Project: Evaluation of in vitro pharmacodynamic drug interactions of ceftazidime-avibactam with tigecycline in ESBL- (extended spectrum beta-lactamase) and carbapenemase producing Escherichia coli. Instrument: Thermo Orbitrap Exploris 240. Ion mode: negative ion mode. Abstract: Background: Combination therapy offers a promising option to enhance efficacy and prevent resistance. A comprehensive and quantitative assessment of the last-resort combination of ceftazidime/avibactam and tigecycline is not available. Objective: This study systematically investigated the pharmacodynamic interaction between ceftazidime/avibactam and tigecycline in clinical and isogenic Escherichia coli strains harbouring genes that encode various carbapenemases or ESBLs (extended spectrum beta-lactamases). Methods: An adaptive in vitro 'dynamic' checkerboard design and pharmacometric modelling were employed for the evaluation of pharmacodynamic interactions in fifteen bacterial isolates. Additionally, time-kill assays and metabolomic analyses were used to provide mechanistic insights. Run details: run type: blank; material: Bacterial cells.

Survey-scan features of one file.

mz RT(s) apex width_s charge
179.0383 491 8.4e4 4 -
173.8314 494 1.1e5 10 -
171.8344 494 9.5e4 12 -
176.8263 495 1.3e5 14 -
61.9816 496 3.3e4 11 -
170.8334 496 1.9e6 15 -
168.8364 496 1.2e6 9 -
134.8651 496 2.2e5 16 -
187.0100 497 7.3e4 72 -
136.8634 498 1.1e5 25 -
105.9895 498 5.9e4 92 -
127.0014 498 2.8e5 12 -
167.8369 498 2.9e4 11 -
132.8680 499 3.9e5 11 -
91.0302 499 6.7e4 28 -
162.9826 499 3.0e4 58 -
182.9217 500 3.1e4 27 -
180.8402 500 2.9e4 13 -
142.9753 501 6.3e4 141 -
155.0019 502 2.5e5 15 -
73.0296 503 3.0e5 12 -
170.0920 504 7.7e4 224 -
235.9537 504 5.3e4 88 -
127.0014 504 2.5e5 10 1
201.8484 504 4.8e4 36 -
173.8314 505 8.3e4 5 -
171.8344 505 8.1e4 8 -
141.0134 506 3.3e4 5 -
132.8680 506 3.6e5 5 -
141.0206 508 2.6e4 13 -
155.0019 510 2.7e5 14 -
134.8948 510 1.4e5 13 -
65.0146 510 1.3e5 24 -
170.8334 511 1.8e6 2 -
180.8402 511 3.2e4 9 -
201.0257 512 1.8e6 20 -
168.8364 513 1.1e6 6 -
132.8680 513 3.5e5 5 -
73.0295 513 2.8e5 4 -
136.8634 513 9.5e4 5 -
179.0383 513 8.9e4 20 1
132.8680 514 3.6e5 3 -
168.8365 515 1.2e6 3 -
172.8323 515 1.8e5 11 -
134.8948 516 3.0e5 8 -
179.0383 516 9.2e4 9 -
73.0296 516 3.0e5 5 -
85.9997 516 1.0e5 227 -
171.8344 516 1.0e5 8 -
162.8393 516 4.9e4 32 -
123.9022 518 1.6e5 120 -
176.8263 518 1.3e5 12 -
136.8634 518 9.4e4 3 -
168.8364 518 1.2e6 12 -
132.8680 519 3.6e5 5 -
174.8291 520 3.7e5 10 -
173.8314 520 1.0e5 26 -
136.8634 520 9.1e4 6 -
61.9951 520 3.8e4 24 -
89.0245 520 3.7e5 11 -
171.8317 520 3.4e4 10 -
96.9698 520 3.3e4 38 -
356.1720 521 2.7e4 46 -
215.0330 522 3.6e4 59 -
61.9948 523 3.0e4 5 -
83.0252 524 2.7e5 9 -
179.0383 524 9.6e4 6 -
187.0978 524 3.7e4 29 -
136.8633 526 9.6e4 7 -
61.0206 526 5.4e4 4 -
92.9281 526 4.5e4 198 -
94.9251 526 3.4e4 21 -
91.0302 526 6.2e4 16 -
182.9217 527 2.9e4 9 -
132.8680 528 3.1e5 2 -
167.8369 529 9.5e4 25 1
170.8368 529 3.3e4 4 -
168.8364 530 1.1e6 8 -
83.0251 530 2.8e5 12 -
163.8405 530 3.3e4 23 -
136.8918 531 1.5e5 19 -
179.0382 531 9.2e4 4 -
165.8375 531 3.7e4 24 -
134.8948 532 4.8e5 20 -
132.8680 532 3.4e5 11 -
190.8595 532 3.6e4 26 -
61.0182 533 1.9e6 5 -
155.0019 533 2.9e5 14 -
165.0195 534 1.5e5 27 -
194.9060 534 1.1e5 24 -
135.8949 534 5.9e4 16 -
178.8432 534 5.0e4 256 -
130.9923 534 3.0e4 23 -
132.8680 535 3.1e5 7 -
136.8634 535 9.0e4 7 -
73.0295 536 3.3e5 7 -
142.0204 537 3.4e5 4 -
179.0383 537 9.1e4 11 -
132.8680 538 3.2e5 8 -
65.0146 538 1.4e5 30 -
